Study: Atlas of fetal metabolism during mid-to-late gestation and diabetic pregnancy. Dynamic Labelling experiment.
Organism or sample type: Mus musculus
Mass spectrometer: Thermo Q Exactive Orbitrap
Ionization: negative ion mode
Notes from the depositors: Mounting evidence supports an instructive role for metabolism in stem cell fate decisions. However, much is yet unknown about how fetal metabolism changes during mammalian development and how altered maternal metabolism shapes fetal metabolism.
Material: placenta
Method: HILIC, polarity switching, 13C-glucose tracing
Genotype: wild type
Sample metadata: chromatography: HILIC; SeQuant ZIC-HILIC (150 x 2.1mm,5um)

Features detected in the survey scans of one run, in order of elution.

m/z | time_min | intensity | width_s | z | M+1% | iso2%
171.0761 | 3.49 | 3.4e4 | 32 | - | - | -
362.9979 | 3.49 | 3.3e4 | 16 | - | - | -
215.1025 | 3.49 | 2.7e4 | 29 | - | - | -
204.0324 | 3.49 | 2.4e4 | 29 | - | - | -
321.0798 | 3.49 | 2.4e4 | 19 | - | - | -
396.8638 | 3.49 | 1.9e4 | 106 | - | - | -
90.0174 | 3.49 | 1.7e4 | 16 | - | - | -
246.9914 | 3.49 | 1.7e4 | 16 | - | - | -
257.0770 | 3.49 | 1.6e4 | 26 | - | - | -
237.0539 | 3.49 | 1.5e4 | 16 | - | - | -
116.0703 | 3.49 | 1.3e4 | 54 | - | - | -
257.1022 | 3.49 | 1.2e4 | 29 | - | - | -
278.9278 | 3.49 | 1.1e4 | 67 | - | - | -
132.0110 | 3.54 | 1.8e5 | 19 | - | - | -
322.0761 | 3.54 | 8.8e4 | 23 | - | - | -
400.0528 | 3.54 | 7.1e4 | 19 | 1 | 23 | -
215.0662 | 3.54 | 7.1e4 | 35 | - | - | -
244.1292 | 3.54 | 5.7e4 | 26 | - | - | -
240.0842 | 3.54 | 5.1e4 | 23 | - | - | -
146.0809 | 3.54 | 5.0e4 | 26 | - | - | -
185.0112 | 3.54 | 3.4e4 | 13 | - | - | -
211.0148 | 3.54 | 3.3e4 | 23 | - | - | -
440.8709 | 3.54 | 3.0e4 | 142 | - | - | -
400.1201 | 3.54 | 2.5e4 | 23 | - | - | -
429.1895 | 3.54 | 2.5e4 | 26 | - | - | -
309.1118 | 3.54 | 2.1e4 | 32 | - | - | -
399.0567 | 3.54 | 1.9e4 | 13 | - | - | -
392.0671 | 3.54 | 1.9e4 | 13 | - | - | -
179.0549 | 3.54 | 1.8e4 | 80 | - | - | -
207.0862 | 3.54 | 1.4e4 | 38 | - | - | -
236.0920 | 3.54 | 1.1e4 | 19 | - | - | -
573.9808 | 3.54 | 1.0e4 | 35 | - | - | -
119.0488 | 3.59 | 4.0e4 | 16 | - | - | -
221.0291 | 3.59 | 3.7e4 | 19 | - | - | -
188.0551 | 3.59 | 3.6e4 | 26 | - | - | -
302.9270 | 3.59 | 2.8e4 | 148 | - | - | -
121.0644 | 3.59 | 1.9e4 | 19 | - | - | -
264.1597 | 3.59 | 1.1e4 | 55 | - | - | -
187.0838 | 3.59 | 1.1e4 | 19 | - | - | -
94.9761 | 3.59 | 1.0e4 | 83 | - | - | -
180.0401 | 3.65 | 7.1e4 | 22 | - | - | -
165.0544 | 3.65 | 3.6e4 | 19 | - | - | -
277.9306 | 3.65 | 1.9e4 | 109 | - | - | -
242.9602 | 3.65 | 1.8e4 | 112 | - | - | -
379.9078 | 3.65 | 1.7e4 | 112 | - | - | -
194.0481 | 3.65 | 1.6e4 | 16 | - | - | -
100.0026 | 3.65 | 1.6e4 | 42 | - | - | -
155.0335 | 3.65 | 1.2e4 | 32 | - | - | -
216.9638 | 3.65 | 1.1e4 | 25 | - | - | -
154.0496 | 3.65 | 1.0e4 | 22 | - | - | -
455.3513 | 3.65 | 9.4e3 | 22 | - | - | -
198.9531 | 3.70 | 1.8e5 | 161 | - | - | -
161.0077 | 3.70 | 1.3e5 | 16 | - | - | -
88.0390 | 3.70 | 1.1e5 | 26 | 1 | 8 | -
180.0323 | 3.70 | 9.8e4 | 45 | - | - | -
379.0142 | 3.70 | 6.9e4 | 13 | - | - | -
197.9567 | 3.70 | 4.7e4 | 161 | - | - | -
202.0710 | 3.70 | 4.1e4 | 35 | - | - | -
144.0288 | 3.70 | 3.7e4 | 26 | - | - | -
173.0918 | 3.70 | 3.3e4 | 45 | - | - | -
273.0757 | 3.70 | 2.7e4 | 22 | - | - | -
328.1059 | 3.70 | 2.3e4 | 16 | - | - | -
370.9539 | 3.70 | 2.0e4 | 13 | - | - | -
243.0801 | 3.70 | 1.4e4 | 13 | - | - | -
235.0749 | 3.70 | 1.3e4 | 13 | - | - | -
356.0282 | 3.75 | 9.3e4 | 13 | - | - | -
380.9043 | 3.75 | 3.2e4 | 145 | - | - | -
261.0541 | 3.75 | 2.1e4 | 38 | - | - | -
175.0599 | 3.75 | 1.5e4 | 16 | - | - | -
200.9500 | 3.75 | 1.4e4 | 106 | - | - | -
147.0648 | 3.75 | 1.4e4 | 22 | - | - | -
169.0603 | 3.75 | 1.4e4 | 32 | - | - | -
93.9711 | 3.75 | 1.4e4 | 22 | - | - | -
163.9864 | 3.75 | 1.2e4 | 77 | - | - | -
146.0445 | 3.81 | 1.7e5 | 29 | - | - | -
187.9986 | 3.81 | 1.4e5 | 19 | - | - | -
377.1044 | 3.81 | 6.6e4 | 16 | - | - | -
144.0652 | 3.81 | 3.8e4 | 32 | - | - | -
106.9794 | 3.81 | 3.1e4 | 19 | - | - | -
210.0431 | 3.81 | 2.9e4 | 22 | - | - | -
355.0606 | 3.81 | 2.1e4 | 16 | - | - | -
144.1016 | 3.81 | 1.4e4 | 22 | - | - | -
151.0750 | 3.81 | 9.2e3 | 19 | - | - | -
251.0778 | 3.86 | 4.1e4 | 22 | - | - | -
123.0549 | 3.86 | 2.2e4 | 158 | - | - | -
331.2663 | 3.86 | 1.3e4 | 106 | - | - | -
294.0409 | 3.91 | 1.0e5 | 13 | - | - | -
164.0567 | 3.91 | 5.0e4 | 19 | - | - | -
256.9186 | 3.91 | 3.0e4 | 13 | - | - | -
258.0611 | 3.91 | 2.9e4 | 16 | - | - | -
211.1329 | 3.91 | 9.2e3 | 19 | - | - | -
327.0227 | 3.97 | 1.7e5 | 13 | - | - | -
135.0437 | 3.97 | 6.9e4 | 29 | - | - | -
163.0387 | 3.97 | 6.2e4 | 19 | - | - | -
185.0555 | 3.97 | 5.1e4 | 26 | - | - | -
231.0436 | 3.97 | 4.8e4 | 22 | - | - | -
166.0226 | 3.97 | 2.8e4 | 19 | - | - | -
206.0810 | 3.97 | 2.7e4 | 33 | - | - | -
392.1373 | 3.97 | 2.1e4 | 13 | - | - | -
203.0314 | 3.97 | 2.0e4 | 13 | - | - | -
